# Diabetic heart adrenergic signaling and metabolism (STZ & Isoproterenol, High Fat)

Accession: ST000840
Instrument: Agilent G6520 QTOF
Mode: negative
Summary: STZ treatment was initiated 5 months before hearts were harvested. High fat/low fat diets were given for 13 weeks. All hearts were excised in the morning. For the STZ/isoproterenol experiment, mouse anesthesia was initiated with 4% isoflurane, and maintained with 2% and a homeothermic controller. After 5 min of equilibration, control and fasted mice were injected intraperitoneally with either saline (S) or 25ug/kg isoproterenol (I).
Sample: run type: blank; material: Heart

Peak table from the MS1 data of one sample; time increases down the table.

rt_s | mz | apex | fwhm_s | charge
158 | 249.036 | 5.8e2 | 11 | -
159 | 480.972 | 5.9e2 | 14 | -
160 | 331.270 | 1.1e3 | 8 | -
160 | 380.976 | 7.7e2 | 21 | -
161 | 795.497 | 9.2e2 | 7 | -
161 | 130.087 | 5.5e2 | 23 | -
162 | 746.472 | 1.1e3 | 5 | -
162 | 938.008 | 8.3e2 | 33 | -
163 | 208.073 | 7.0e2 | 7 | -
163 | 180.991 | 6.5e2 | 9 | -
163 | 198.958 | 5.9e2 | 13 | -
164 | 116.965 | 1.1e3 | 5 | -
164 | 239.057 | 5.5e2 | 6 | -
164 | 221.085 | 5.4e2 | 10 | -
165 | 280.236 | 9.4e2 | 20 | -
165 | 168.990 | 5.4e2 | 18 | -
166 | 325.184 | 6.3e2 | 18 | -
166 | 293.179 | 6.1e2 | 10 | -
167 | 230.984 | 7.5e2 | 14 | -
167 | 407.156 | 5.7e2 | 28 | -
167 | 859.681 | 5.6e2 | 43 | -
168 | 820.600 | 1.1e3 | 12 | -
168 | 280.985 | 1.1e3 | 40 | -
168 | 700.558 | 8.2e2 | 20 | -
168 | 247.048 | 7.6e2 | 17 | -
168 | 226.182 | 5.8e2 | 10 | -
168 | 823.599 | 5.4e2 | 9 | -
169 | 670.591 | 1.1e3 | 65 | 1
169 | 227.200 | 9.1e2 | 30 | -
169 | 603.961 | 6.0e2 | 85 | -
169 | 723.477 | 5.5e2 | 11 | -
169 | 327.232 | 5.4e2 | 28 | -
170 | 280.238 | 8.3e2 | 13 | -
170 | 208.071 | 8.0e2 | 25 | -
170 | 748.495 | 6.2e2 | 25 | -
170 | 253.216 | 6.2e2 | 32 | -
170 | 198.954 | 6.1e2 | 19 | -
170 | 778.572 | 6.0e2 | 19 | -
170 | 530.966 | 5.4e2 | 20 | -
171 | 265.148 | 9.8e2 | 19 | -
172 | 828.987 | 7.1e2 | 14 | -
172 | 872.663 | 6.7e2 | 14 | -
172 | 171.135 | 5.7e2 | 9 | -
173 | 843.657 | 1.3e3 | 65 | -
173 | 672.586 | 5.7e2 | 35 | -
173 | 230.987 | 5.7e2 | 15 | -
173 | 265.028 | 5.6e2 | 14 | -
174 | 767.539 | 8.5e2 | 7 | 1
174 | 795.498 | 8.4e2 | 10 | -
174 | 233.000 | 8.1e2 | 28 | -
174 | 731.484 | 6.9e2 | 21 | -
175 | 938.999 | 6.3e2 | 13 | -
175 | 177.042 | 5.9e2 | 20 | -
175 | 480.971 | 5.5e2 | 24 | -
176 | 796.540 | 5.3e2 | 12 | -
177 | 157.123 | 1.0e3 | 61 | -
177 | 176.983 | 8.1e2 | 64 | -
177 | 232.922 | 6.3e2 | 18 | -
178 | 479.186 | 1.0e3 | 13 | -
178 | 444.134 | 6.7e2 | 29 | -
178 | 823.613 | 6.2e2 | 11 | -
179 | 371.068 | 8.7e2 | 10 | -
179 | 1159.998 | 8.2e2 | 12 | -
179 | 197.807 | 7.1e2 | 86 | -
179 | 180.991 | 7.0e2 | 9 | -
179 | 726.565 | 6.9e2 | 56 | -
179 | 198.894 | 6.7e2 | 29 | -
179 | 728.564 | 5.6e2 | 23 | -
180 | 430.974 | 7.5e2 | 8 | -
180 | 794.560 | 7.4e2 | 46 | -
180 | 437.259 | 7.3e2 | 8 | -
180 | 849.641 | 7.1e2 | 22 | -
180 | 321.210 | 5.8e2 | 6 | -
181 | 381.236 | 6.5e2 | 9 | -
181 | 439.270 | 5.6e2 | 10 | -
182 | 722.470 | 8.9e2 | 17 | -
182 | 337.206 | 7.0e2 | 11 | -
183 | 465.301 | 1.3e3 | 9 | -
183 | 307.195 | 9.9e2 | 6 | -
183 | 346.973 | 6.9e2 | 5 | -
183 | 232.920 | 6.2e2 | 6 | -
183 | 985.003 | 5.4e2 | 9 | -
184 | 218.986 | 8.9e2 | 8 | -
184 | 698.550 | 8.3e2 | 55 | -
184 | 380.976 | 6.9e2 | 20 | -
184 | 198.956 | 6.8e2 | 36 | -
184 | 230.985 | 5.4e2 | 11 | -
185 | 367.227 | 8.0e2 | 6 | -
185 | 136.935 | 7.0e2 | 43 | -
186 | 323.189 | 8.9e2 | 9 | -
186 | 298.049 | 8.8e2 | 21 | -
186 | 138.942 | 6.6e2 | 41 | -
186 | 728.552 | 6.2e2 | 17 | -
186 | 716.532 | 6.0e2 | 26 | -
187 | 364.358 | 8.7e2 | 26 | -
187 | 818.599 | 7.9e2 | 64 | -
187 | 849.628 | 7.1e2 | 13 | -
187 | 188.937 | 5.7e2 | 16 | -
187 | 774.546 | 5.4e2 | 4 | 1
188 | 208.071 | 9.7e2 | 17 | -
188 | 873.681 | 7.3e2 | 35 | -
188 | 226.183 | 7.0e2 | 10 | -
188 | 197.809 | 6.3e2 | 16 | -
189 | 871.679 | 1.2e3 | 70 | -
189 | 397.225 | 9.4e2 | 8 | -
189 | 823.609 | 6.4e2 | 15 | -
189 | 872.661 | 5.5e2 | 10 | -
189 | 230.989 | 5.3e2 | 9 | -
191 | 349.204 | 1.2e3 | 9 | -
191 | 824.593 | 6.1e2 | 5 | -
192 | 820.590 | 1.1e3 | 33 | -
192 | 233.002 | 9.1e2 | 10 | -
193 | 338.344 | 8.2e2 | 29 | -
193 | 637.209 | 8.1e2 | 66 | -
193 | 232.924 | 6.4e2 | 18 | -
193 | 732.483 | 6.0e2 | 14 | -
193 | 233.044 | 7.9e2 | 25 | -
193 | 406.962 | 7.6e2 | 11 | -
193 | 111.001 | 6.3e2 | 10 | -
194 | 824.576 | 5.6e2 | 13 | -
195 | 872.671 | 7.2e2 | 44 | -
195 | 208.069 | 6.5e2 | 11 | -
196 | 239.064 | 9.7e2 | 13 | -
196 | 367.242 | 8.9e2 | 39 | -
197 | 188.939 | 7.0e2 | 15 | -
197 | 430.977 | 6.6e2 | 27 | -
197 | 748.490 | 5.9e2 | 12 | -
197 | 844.943 | 5.6e2 | 36 | -
198 | 280.985 | 7.7e2 | 44 | -
198 | 844.625 | 7.2e2 | 9 | -
198 | 383.143 | 7.2e2 | 8 | -
198 | 818.592 | 6.4e2 | 27 | -
200 | 465.133 | 8.2e2 | 29 | -
201 | 280.234 | 9.0e2 | 15 | -
202 | 432.281 | 9.8e2 | 12 | -
202 | 773.495 | 8.1e2 | 15 | -
202 | 778.573 | 7.0e2 | 24 | -
202 | 671.592 | 6.4e2 | 10 | -
202 | 739.477 | 5.9e2 | 5 | -
202 | 700.549 | 5.8e2 | 18 | -
202 | 768.537 | 5.5e2 | 18 | -
204 | 369.128 | 7.9e2 | 12 | -
204 | 726.568 | 6.8e2 | 25 | -
204 | 742.545 | 5.7e2 | 8 | -
205 | 828.990 | 5.6e2 | 39 | -
205 | 233.040 | 5.4e2 | 8 | -
206 | 849.642 | 8.7e2 | 21 | -
206 | 198.893 | 6.2e2 | 41 | -
207 | 392.293 | 6.3e2 | 25 | -
207 | 757.555 | 5.4e2 | 11 | -
209 | 241.216 | 6.5e2 | 35 | -
209 | 734.472 | 6.1e2 | 38 | -
209 | 253.217 | 6.1e2 | 21 | -
209 | 208.934 | 5.9e2 | 9 | -
210 | 323.118 | 7.6e2 | 11 | -
210 | 323.166 | 5.8e2 | 8 | -
211 | 289.059 | 1.2e3 | 28 | -
211 | 727.556 | 5.5e2 | 26 | -
212 | 247.048 | 1.1e3 | 31 | -
213 | 728.558 | 7.2e2 | 6 | 1
213 | 330.978 | 6.5e2 | 39 | -
213 | 818.604 | 6.0e2 | 21 | -
214 | 285.102 | 1.3e3 | 9 | -
214 | 795.485 | 1.0e3 | 36 | -
214 | 823.600 | 7.5e2 | 31 | -
214 | 774.544 | 6.3e2 | 24 | 1
214 | 257.923 | 5.7e2 | 27 | -
214 | 509.417 | 5.6e2 | 10 | -
215 | 794.559 | 6.0e2 | 13 | -
216 | 248.971 | 9.1e2 | 5 | -
216 | 157.121 | 7.7e2 | 5 | -
216 | 392.289 | 6.1e2 | 13 | -
216 | 188.939 | 5.8e2 | 15 | -
217 | 774.553 | 7.1e2 | 9 | -
217 | 283.138 | 5.8e2 | 11 | -
217 | 152.883 | 5.5e2 | 10 | -
218 | 194.907 | 8.2e2 | 12 | -
218 | 215.035 | 5.7e2 | 20 | -
219 | 613.900 | 5.3e2 | 52 | -
219 | 313.084 | 5.3e2 | 10 | -
220 | 773.486 | 6.9e2 | 8 | -
220 | 381.340 | 5.6e2 | 9 | -
220 | 828.999 | 5.5e2 | 9 | -
221 | 198.957 | 8.4e2 | 23 | -
221 | 311.293 | 6.5e2 | 6 | -
221 | 339.324 | 6.2e2 | 13 | -
222 | 796.489 | 7.1e2 | 6 | -
222 | 759.488 | 5.5e2 | 9 | -
222 | 724.546 | 5.3e2 | 18 | -
223 | 327.234 | 8.7e2 | 28 | -
223 | 275.104 | 6.1e2 | 8 | -
224 | 820.584 | 9.7e2 | 25 | -
224 | 824.585 | 7.0e2 | 22 | 1
225 | 327.231 | 8.6e2 | 9 | -
225 | 726.570 | 8.2e2 | 29 | -
225 | 380.974 | 5.9e2 | 36 | -
225 | 180.989 | 5.7e2 | 11 | -
225 | 818.590 | 5.6e2 | 18 | -
226 | 991.952 | 8.8e2 | 197 | -
227 | 796.166 | 1.1e3 | 32 | -
227 | 226.181 | 9.0e2 | 61 | -
227 | 726.560 | 7.1e2 | 12 | -
227 | 325.310 | 6.4e2 | 15 | -
227 | 168.994 | 6.0e2 | 11 | -
227 | 367.355 | 5.7e2 | 18 | -
228 | 230.987 | 7.5e2 | 34 | -
229 | 938.002 | 1.1e3 | 78 | -
229 | 406.156 | 8.6e2 | 10 | -
229 | 430.977 | 5.6e2 | 27 | -
230 | 208.071 | 1.0e3 | 56 | -
230 | 176.983 | 8.8e2 | 16 | -
230 | 797.162 | 7.8e2 | 32 | 1
230 | 774.541 | 7.1e2 | 13 | -
231 | 130.087 | 1.1e3 | 42 | -
231 | 112.052 | 9.1e2 | 50 | -
232 | 176.045 | 1.3e3 | 30 | -
232 | 233.003 | 1.1e3 | 51 | -
232 | 392.294 | 7.3e2 | 23 | -
232 | 731.974 | 6.3e2 | 41 | -
232 | 843.650 | 6.0e2 | 10 | -
232 | 740.479 | 5.8e2 | 8 | -
233 | 716.526 | 5.8e2 | 34 | -
234 | 136.936 | 8.3e2 | 49 | -
234 | 728.563 | 8.1e2 | 24 | -
234 | 225.024 | 7.2e2 | 25 | -
234 | 130.993 | 7.0e2 | 33 | -
234 | 734.477 | 5.9e2 | 15 | -
235 | 849.630 | 1.1e3 | 41 | -
235 | 819.612 | 8.1e2 | 35 | -
235 | 171.136 | 6.5e2 | 21 | -
235 | 98.952 | 5.4e2 | 9 | -
236 | 727.547 | 7.7e2 | 13 | -
238 | 637.208 | 1.2e3 | 35 | -
238 | 829.283 | 5.3e2 | 53 | -
239 | 774.555 | 7.6e2 | 8 | -
240 | 224.030 | 9.3e2 | 32 | -
240 | 365.267 | 7.0e2 | 13 | -
240 | 336.326 | 7.0e2 | 29 | -
240 | 700.566 | 6.2e2 | 55 | -
240 | 828.988 | 6.1e2 | 46 | -
240 | 265.028 | 5.4e2 | 21 | -
240 | 337.170 | 5.4e2 | 7 | -
241 | 309.280 | 9.7e2 | 12 | -
241 | 759.472 | 7.1e2 | 9 | -
241 | 295.258 | 6.2e2 | 12 | -
242 | 240.059 | 6.5e2 | 12 | -
242 | 341.271 | 6.2e2 | 7 | -
242 | 735.474 | 6.1e2 | 8 | -
242 | 768.547 | 6.0e2 | 22 | -
242 | 241.057 | 5.5e2 | 22 | -
243 | 844.627 | 1.0e3 | 47 | -
243 | 794.563 | 5.9e2 | 16 | -
243 | 138.939 | 5.7e2 | 11 | -
244 | 845.641 | 1.2e3 | 11 | -
244 | 820.591 | 1.1e3 | 27 | -
244 | 634.614 | 8.5e2 | 53 | 1
244 | 728.553 | 8.0e2 | 17 | -
244 | 740.484 | 7.1e2 | 18 | -
244 | 601.242 | 7.0e2 | 23 | -
244 | 316.880 | 6.2e2 | 49 | -
244 | 359.116 | 5.6e2 | 6 | -
244 | 259.920 | 5.6e2 | 10 | -
245 | 149.010 | 9.3e2 | 35 | -
245 | 774.542 | 9.3e2 | 9 | -
245 | 313.080 | 9.0e2 | 40 | -
245 | 188.939 | 6.9e2 | 21 | -
245 | 280.987 | 6.1e2 | 16 | -
246 | 796.491 | 1.1e3 | 7 | -
246 | 758.470 | 5.9e2 | 9 | -
248 | 444.136 | 9.0e2 | 18 | -
248 | 330.974 | 7.8e2 | 25 | -
248 | 293.181 | 7.3e2 | 12 | -
248 | 755.979 | 6.9e2 | 32 | -
248 | 111.001 | 5.6e2 | 45 | -
249 | 198.954 | 8.7e2 | 29 | -
249 | 733.470 | 6.8e2 | 23 | 2
249 | 271.239 | 6.7e2 | 13 | -
249 | 649.630 | 6.3e2 | 7 | -
249 | 283.150 | 6.0e2 | 8 | -
249 | 215.031 | 5.7e2 | 14 | -
250 | 773.486 | 1.1e3 | 11 | -
250 | 734.972 | 6.4e2 | 15 | -
250 | 835.638 | 6.4e2 | 47 | -
250 | 850.633 | 6.1e2 | 26 | -
250 | 208.936 | 6.1e2 | 33 | -
251 | 444.131 | 9.1e2 | 10 | -
251 | 1038.071 | 7.4e2 | 15 | -
251 | 327.032 | 7.3e2 | 18 | -
252 | 844.632 | 1.1e3 | 38 | -
252 | 407.156 | 9.6e2 | 44 | -
252 | 256.377 | 8.3e2 | 4 | -
252 | 369.248 | 8.1e2 | 11 | -
252 | 1176.235 | 6.9e2 | 15 | -
252 | 804.589 | 5.6e2 | 21 | -
253 | 743.540 | 6.8e2 | 14 | 1
253 | 152.884 | 5.7e2 | 27 | -
253 | 351.223 | 5.6e2 | 14 | -
253 | 325.187 | 5.4e2 | 33 | -
254 | 759.975 | 7.9e2 | 16 | -
254 | 850.642 | 7.6e2 | 28 | -
255 | 253.216 | 1.2e3 | 17 | -
255 | 706.633 | 7.5e2 | 54 | -
255 | 466.123 | 6.4e2 | 9 | -
255 | 621.601 | 5.6e2 | 46 | -
256 | 409.406 | 5.9e2 | 11 | -
256 | 138.018 | 5.7e2 | 11 | -
256 | 677.551 | 5.6e2 | 32 | -
256 | 193.056 | 5.4e2 | 19 | -
257 | 871.688 | 6.9e2 | 19 | -
257 | 194.911 | 6.8e2 | 9 | -
257 | 295.126 | 6.2e2 | 9 | -
257 | 786.586 | 5.6e2 | 26 | -
257 | 392.291 | 5.4e2 | 32 | -
258 | 647.617 | 1.0e3 | 54 | -
258 | 215.034 | 8.3e2 | 35 | -
258 | 755.479 | 6.0e2 | 25 | 1
258 | 1015.988 | 5.3e2 | 16 | -
259 | 672.590 | 1.2e3 | 58 | -
259 | 369.242 | 7.7e2 | 11 | -
259 | 696.457 | 7.4e2 | 47 | -
259 | 735.472 | 6.4e2 | 11 | -
260 | 479.178 | 8.0e2 | 38 | -
260 | 691.978 | 6.7e2 | 55 | -
260 | 775.543 | 6.7e2 | 12 | -
260 | 198.895 | 5.8e2 | 7 | -
260 | 380.973 | 5.4e2 | 46 | -
261 | 774.551 | 9.7e2 | 13 | -
261 | 249.038 | 9.0e2 | 17 | -
261 | 232.999 | 7.9e2 | 27 | -
261 | 268.802 | 7.6e2 | 29 | -
261 | 819.625 | 7.0e2 | 33 | -
261 | 298.049 | 6.5e2 | 28 | -
261 | 271.222 | 5.4e2 | 6 | -
262 | 796.503 | 9.2e2 | 4 | -
262 | 373.061 | 7.3e2 | 15 | -
262 | 311.172 | 6.5e2 | 9 | -
262 | 873.682 | 6.4e2 | 14 | -
262 | 261.058 | 6.1e2 | 21 | -
262 | 108.902 | 5.5e2 | 59 | -
264 | 759.481 | 1.0e3 | 47 | 2
264 | 820.581 | 1.0e3 | 9 | -
264 | 157.121 | 9.9e2 | 25 | -
264 | 253.219 | 8.1e2 | 12 | -
264 | 673.587 | 6.2e2 | 32 | -
264 | 732.983 | 5.9e2 | 39 | 2
264 | 872.667 | 5.6e2 | 12 | -
265 | 686.599 | 1.2e3 | 59 | -
265 | 372.072 | 1.1e3 | 20 | -
265 | 407.162 | 9.6e2 | 9 | -
265 | 313.225 | 9.3e2 | 8 | -
265 | 136.935 | 7.6e2 | 38 | -
265 | 177.038 | 6.2e2 | 6 | -
265 | 601.234 | 6.0e2 | 9 | -
265 | 295.227 | 5.9e2 | 31 | -
265 | 214.034 | 5.3e2 | 12 | -
266 | 778.577 | 1.1e3 | 156 | -
266 | 146.028 | 1.1e3 | 108 | -
266 | 339.325 | 8.7e2 | 22 | -
266 | 257.925 | 7.9e2 | 37 | -
266 | 330.920 | 7.7e2 | 34 | -
266 | 312.908 | 7.4e2 | 26 | -
266 | 760.496 | 6.7e2 | 14 | -
266 | 157.073 | 6.3e2 | 8 | -
266 | 280.991 | 5.8e2 | 7 | -
267 | 327.032 | 9.1e2 | 14 | -
267 | 303.233 | 6.8e2 | 39 | -
268 | 152.939 | 8.9e2 | 55 | -
268 | 739.470 | 7.4e2 | 13 | -
268 | 648.623 | 6.8e2 | 21 | -
268 | 758.466 | 6.8e2 | 10 | -
269 | 327.236 | 1.1e3 | 42 | -
269 | 620.598 | 1.0e3 | 51 | -
269 | 819.607 | 8.0e2 | 9 | -
269 | 659.565 | 5.8e2 | 8 | -
269 | 783.479 | 5.7e2 | 26 | -
269 | 727.549 | 5.6e2 | 5 | -
270 | 226.180 | 1.0e3 | 20 | -
270 | 208.934 | 6.8e2 | 29 | -
270 | 904.688 | 6.2e2 | 6 | -
270 | 263.004 | 6.1e2 | 12 | -
270 | 786.584 | 5.8e2 | 9 | -
270 | 716.528 | 5.6e2 | 10 | -
271 | 256.135 | 1.3e3 | 34 | -
271 | 117.172 | 1.1e3 | 42 | -
271 | 734.973 | 9.1e2 | 48 | -
271 | 120.039 | 8.7e2 | 67 | -
271 | 265.148 | 8.5e2 | 31 | -
271 | 328.146 | 7.0e2 | 30 | -
271 | 313.082 | 5.8e2 | 8 | -
271 | 872.672 | 5.4e2 | 24 | -
272 | 171.139 | 7.1e2 | 12 | -
273 | 903.682 | 8.5e2 | 47 | -
273 | 214.189 | 7.0e2 | 22 | -
273 | 312.910 | 6.3e2 | 21 | -
273 | 601.240 | 6.0e2 | 11 | -
274 | 232.924 | 9.4e2 | 16 | -
274 | 1038.077 | 8.3e2 | 35 | -
274 | 784.488 | 7.2e2 | 21 | 2
274 | 329.280 | 6.5e2 | 11 | -
274 | 850.648 | 6.2e2 | 10 | 1
